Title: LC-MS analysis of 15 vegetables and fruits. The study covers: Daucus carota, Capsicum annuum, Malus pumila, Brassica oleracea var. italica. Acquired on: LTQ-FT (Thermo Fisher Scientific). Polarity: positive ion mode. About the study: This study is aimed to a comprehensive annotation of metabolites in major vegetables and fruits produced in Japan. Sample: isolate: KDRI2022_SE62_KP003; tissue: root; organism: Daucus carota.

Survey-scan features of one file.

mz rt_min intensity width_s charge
346.257 82.85 4.3e3 29 -
325.255 82.91 8.9e3 59 -
283.263 82.91 7.1e3 33 -
408.275 82.91 6.8e3 23 -
333.299 82.91 6.7e3 46 -
344.269 82.97 9.0e3 69 -
425.289 83.04 5.5e4 24 1
627.334 83.04 2.3e4 24 -
397.217 83.04 1.9e4 55 -
643.309 83.04 1.3e4 19 -
194.140 83.04 7.3e3 55 -
346.259 83.04 4.5e3 17 -
381.243 83.10 2.2e4 59 -
342.253 83.10 1.8e4 205 -
285.223 83.10 8.2e3 59 -
390.303 83.10 7.8e3 37 -
377.290 83.10 7.4e3 38 -
293.211 83.25 1.6e4 22 -
328.274 83.33 1.9e4 195 -
698.433 83.33 1.7e4 18 -
559.299 83.48 2.3e4 47 -
846.071 83.56 2.8e4 39 -
670.717 83.56 2.6e4 32 -
1051.164 83.56 2.2e4 26 -
1058.640 83.64 5.2e4 30 2
520.138 83.64 3.5e4 34 2
520.569 83.64 3.2e4 39 -
1061.673 83.64 3.0e4 26 -
452.241 83.64 2.4e4 46 -
1040.095 83.64 2.3e4 32 -
521.213 83.64 2.3e4 30 -
520.700 83.64 1.9e4 19 -
798.984 83.72 6.4e4 30 2
521.280 83.72 5.8e4 46 -
967.422 83.72 4.6e4 26 -
807.473 83.72 4.4e4 30 2
670.708 83.72 4.1e4 41 -
520.490 83.72 4.0e4 41 -
520.543 83.72 3.9e4 26 -
610.564 83.72 3.6e4 37 -
520.112 83.72 3.3e4 30 -
520.007 83.72 2.9e4 21 -
520.086 83.72 2.8e4 34 -
502.326 83.72 2.5e4 32 -
959.679 83.79 5.6e4 41 -
615.790 83.79 5.0e4 38 -
279.647 83.79 4.8e4 38 -
104.070 83.79 4.4e4 30 -
613.688 83.79 4.3e4 23 -
611.949 83.79 2.9e4 50 -
1039.251 83.79 2.7e4 29 -
676.601 83.79 2.5e4 46 -
520.060 83.79 2.4e4 34 -
520.596 83.79 1.6e4 45 -
612.645 83.84 6.0e4 38 -
539.815 83.84 5.4e4 34 -
520.517 83.84 4.4e4 30 -
520.034 83.84 2.0e4 30 -
521.236 83.90 1.9e4 12 -
675.328 83.98 1.7e4 34 -
313.273 84.16 6.3e4 23 -
287.648 84.16 1.1e4 24 -
478.293 84.22 1.2e4 71 -
453.284 84.29 4.0e4 26 -
204.087 84.29 1.0e4 60 -
423.274 84.43 5.4e4 28 -
595.288 84.43 3.0e4 35 -
458.310 84.43 2.1e4 24 -
405.264 84.43 1.6e4 24 -
397.217 84.43 1.5e4 147 -
475.296 84.43 1.4e4 84 -
1120.620 84.43 1.1e4 44 -
324.207 84.52 2.5e4 202 -
359.261 84.52 2.2e4 323 -
435.251 84.68 1.7e4 182 -
343.266 84.74 2.7e4 237 -
404.316 84.74 4.4e3 21 -
299.239 84.82 8.1e3 50 -
360.264 84.82 3.6e3 29 -
436.253 84.90 8.0e3 55 -
368.242 84.97 1.9e4 25 -
373.199 84.97 9.9e3 16 -
357.245 84.97 9.3e3 151 -
377.290 84.97 5.9e3 36 -
342.253 85.03 1.6e4 175 -
751.768 85.03 1.4e4 21 -
285.223 85.03 7.8e3 98 -
355.231 85.03 5.2e3 86 -
339.237 85.09 4.4e3 62 -
281.247 85.16 7.8e3 60 -
1120.603 85.23 8.6e3 32 -
323.240 85.28 1.2e4 167 -
373.240 85.28 6.3e3 135 -
653.529 85.28 5.3e3 74 -
346.258 85.35 4.6e3 119 -
399.254 85.43 6.6e3 39 -
747.086 85.52 1.7e4 68 -
391.284 85.52 1.4e4 179 -
410.238 85.52 4.1e3 30 -
423.274 85.60 6.3e4 30 1
198.185 85.60 1.7e4 184 -
405.264 85.60 1.5e4 30 -
458.310 85.60 1.5e4 23 -
736.555 85.60 9.2e3 65 -
1040.683 85.60 7.5e3 32 -
1380.990 85.60 7.4e3 62 -
279.232 85.60 7.2e3 30 -
392.225 85.60 3.6e3 34 -
598.381 85.74 2.6e4 19 -
513.305 85.74 2.0e4 32 -
548.343 85.74 1.5e4 24 -
372.274 85.74 1.3e4 51 -
839.159 85.74 8.8e3 53 -
283.263 85.74 6.7e3 132 -
346.284 85.74 6.1e3 90 -
667.602 85.74 5.1e3 74 -
614.739 85.78 2.2e4 28 -
615.788 85.78 9.8e3 50 -
449.267 85.78 5.0e3 38 -
286.216 85.85 1.3e4 23 -
245.190 85.85 9.4e3 19 -
751.770 85.85 8.4e3 37 -
494.293 85.85 3.9e3 20 -
508.340 85.92 2.1e4 51 1
394.298 85.92 1.1e4 126 -
337.274 85.98 1.7e4 32 -
512.281 85.98 6.3e3 31 -
517.336 86.05 3.8e4 25 1
1055.651 86.05 2.7e4 17 -
263.237 86.05 1.3e4 21 -
414.232 86.05 3.2e3 21 -
847.061 86.12 7.7e3 28 -
399.255 86.26 6.6e3 27 -
313.238 86.26 4.4e3 32 -
643.586 86.32 1.4e4 122 1
329.287 86.32 1.1e4 149 -
315.195 86.37 1.2e4 25 -
488.321 86.37 1.0e4 25 -
271.188 86.37 8.7e3 163 -
561.193 86.37 7.0e3 25 -
667.607 86.37 6.4e3 37 -
325.211 86.37 5.5e3 27 -
453.281 86.43 9.2e3 30 -
466.272 86.43 6.0e3 21 -
392.284 86.43 5.7e3 25 -
502.291 86.49 1.1e4 25 -
249.206 86.60 1.9e4 74 -
276.159 86.60 1.1e4 19 -
1124.109 86.60 7.7e3 33 -
518.261 86.60 7.2e3 25 -
339.290 86.60 5.3e3 34 -
279.158 86.60 5.3e3 31 -
458.309 86.60 5.1e3 25 -
410.243 86.60 4.2e3 33 -
291.195 86.67 1.0e4 27 -
399.252 86.67 5.3e3 23 -
311.221 86.74 7.4e3 34 -
346.283 86.74 6.5e3 38 -
447.220 86.74 5.1e3 27 -
354.318 86.81 7.8e3 149 -
333.300 86.88 6.2e3 39 -
207.159 86.88 5.7e3 99 -
512.271 86.88 5.1e3 45 -
464.289 86.94 8.7e3 24 -
598.382 87.00 2.0e4 17 -
639.555 87.00 9.7e3 119 -
452.330 87.23 4.9e4 24 -
555.457 87.23 3.5e4 28 -
471.270 87.31 6.0e4 24 -
1039.795 87.31 5.6e4 19 -
555.363 87.31 5.5e4 28 -
615.792 87.31 5.1e4 37 -
967.421 87.31 4.5e4 37 -
369.221 87.31 4.3e4 28 -
670.704 87.31 3.5e4 37 -
838.656 87.31 3.5e4 28 2
242.191 87.31 2.5e4 24 -
381.242 87.31 2.3e4 47 -
426.290 87.31 1.6e4 50 -
339.211 87.38 4.8e4 28 -
376.288 87.38 3.4e4 49 -
463.282 87.47 4.6e4 128 -
435.251 87.70 1.4e4 109 -
518.324 87.70 1.3e4 31 -
346.284 87.78 6.5e3 76 -
464.284 87.87 1.4e4 105 -
674.480 87.94 1.2e4 17 -
577.274 88.00 1.2e4 32 -
204.087 88.00 1.0e4 343 -
373.239 88.00 6.3e3 61 -
279.232 88.07 2.7e4 37 -
333.300 88.07 7.2e3 46 -
670.714 88.07 7.1e3 38 -
562.074 88.07 7.0e3 38 -
959.676 88.15 9.0e3 52 -
279.156 88.15 4.0e3 37 -
595.290 88.23 1.5e4 48 -
397.216 88.23 8.4e3 103 -
325.214 88.23 5.8e3 125 -
409.188 88.32 7.4e3 45 -
